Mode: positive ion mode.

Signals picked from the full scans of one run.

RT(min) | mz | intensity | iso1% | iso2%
5.81 | 271.189 | 7.4e1 | - | -
5.81 | 331.079 | 7.2e1 | - | -
5.82 | 186.956 | 3.8e1 | - | -
5.83 | 759.202 | 4.2e1 | - | -
5.84 | 468.234 | 5.7e1 | - | -
5.84 | 754.238 | 5.1e1 | - | -
5.87 | 493.141 | 2.0e1 | - | -
5.89 | 113.964 | 6.1e1 | - | -
5.89 | 141.959 | 4.4e1 | - | -
5.91 | 121.027 | 3.6e1 | - | -
5.92 | 139.038 | 8.7e1 | - | -
5.92 | 329.978 | 8.5e1 | - | -
5.92 | 237.958 | 6.8e1 | - | -
5.93 | 1467.892 | 3.5e1 | - | -
5.94 | 1466.466 | 3.2e1 | - | -
5.96 | 158.004 | 2.4e1 | - | -
5.97 | 1465.944 | 3.6e1 | - | -
5.97 | 367.100 | 3.5e1 | - | -
5.99 | 687.182 | 6.2e1 | - | -
5.99 | 186.958 | 2.8e1 | - | -
6.00 | 115.966 | 1.7e1 | - | -
6.01 | 211.132 | 3.9e1 | - | -
6.06 | 469.106 | 8.3e1 | - | -
6.06 | 631.158 | 6.3e1 | - | -
6.08 | 128.952 | 5.1e1 | - | -
6.08 | 186.957 | 3.5e1 | - | -
6.09 | 1461.842 | 7.6e1 | - | -
6.11 | 761.189 | 4.8e1 | - | -
6.11 | 331.076 | 4.5e1 | - | -
6.11 | 527.148 | 3.5e1 | - | -
6.11 | 671.190 | 7.7e1 | 47 | -
6.11 | 331.084 | 5.2e1 | - | -
6.14 | 829.282 | 2.0e1 | - | -
6.16 | 629.123 | 6.7e1 | - | -
6.16 | 186.954 | 3.4e1 | - | -
6.19 | 130.967 | 5.7e1 | - | -
6.23 | 141.961 | 5.1e1 | - | -
6.27 | 112.016 | 2.4e1 | - | -
6.27 | 171.991 | 1.9e1 | - | -
6.29 | 599.173 | 3.9e1 | - | -
6.29 | 186.953 | 3.7e1 | - | -
6.30 | 141.957 | 5.6e1 | - | -
6.30 | 110.016 | 1.7e1 | - | -
6.30 | 1463.581 | 1.7e1 | - | -
6.31 | 186.959 | 3.5e1 | - | -
6.32 | 209.153 | 3.1e1 | - | -
6.32 | 1705.358 | 2.4e1 | - | -
6.32 | 111.981 | 1.9e1 | - | -
6.33 | 431.130 | 7.6e1 | - | -
6.33 | 422.270 | 5.5e1 | - | -
6.33 | 847.234 | 2.4e1 | - | -
6.33 | 197.153 | 8.2e1 | - | -
6.33 | 714.274 | 4.7e1 | - | -
6.34 | 613.154 | 4.8e1 | - | -
6.37 | 439.102 | 1.6e1 | - | -
6.38 | 113.965 | 6.3e1 | - | -
6.38 | 478.152 | 4.2e1 | - | -
6.38 | 186.955 | 2.9e1 | - | -
6.38 | 141.962 | 4.4e1 | - | -
6.41 | 817.177 | 6.8e1 | - | -
6.41 | 760.208 | 3.8e1 | - | -
6.41 | 765.248 | 3.2e1 | - | -
6.41 | 727.187 | 2.2e1 | - | -
6.42 | 778.220 | 8.6e1 | - | -
6.42 | 1579.436 | 7.2e1 | - | -
6.42 | 807.185 | 6.0e1 | - | -
6.42 | 575.186 | 2.6e1 | - | -
6.42 | 417.081 | 2.5e1 | - | -
6.43 | 281.223 | 7.7e1 | - | -
6.45 | 113.963 | 6.4e1 | - | -
6.45 | 186.960 | 3.4e1 | - | -
6.46 | 749.218 | 3.5e1 | - | -
6.47 | 128.951 | 5.4e1 | - | -
6.48 | 730.203 | 5.6e1 | - | -
6.49 | 166.087 | 5.4e1 | - | -
6.49 | 110.015 | 1.9e1 | - | -
6.50 | 405.112 | 4.4e1 | - | -
6.52 | 111.982 | 2.4e1 | - | -
6.53 | 110.018 | 2.2e1 | - | -
6.54 | 115.966 | 1.9e1 | - | -
6.57 | 130.009 | 2.0e1 | - | -
6.60 | 130.967 | 6.0e1 | - | -
6.60 | 186.956 | 3.8e1 | - | -
6.62 | 801.293 | 5.5e1 | - | -
6.62 | 113.963 | 5.4e1 | - | -
6.62 | 283.243 | 3.0e1 | - | -
6.63 | 800.275 | 6.5e1 | - | -
6.63 | 729.360 | 5.1e1 | - | -
6.63 | 316.239 | 2.4e1 | - | -
6.63 | 297.217 | 1.9e1 | - | -
6.79 | 110.019 | 2.4e1 | - | -
6.82 | 158.001 | 3.0e1 | - | -
6.83 | 112.016 | 3.1e1 | - | -
6.88 | 115.965 | 1.7e1 | - | -
6.88 | 139.982 | 1.7e1 | - | -
6.88 | 1461.841 | 4.8e1 | - | -
6.88 | 1464.154 | 1.9e1 | - | -
6.93 | 599.168 | 4.5e1 | - | -
6.94 | 111.983 | 1.9e1 | - | -
6.97 | 285.167 | 3.7e1 | - | -
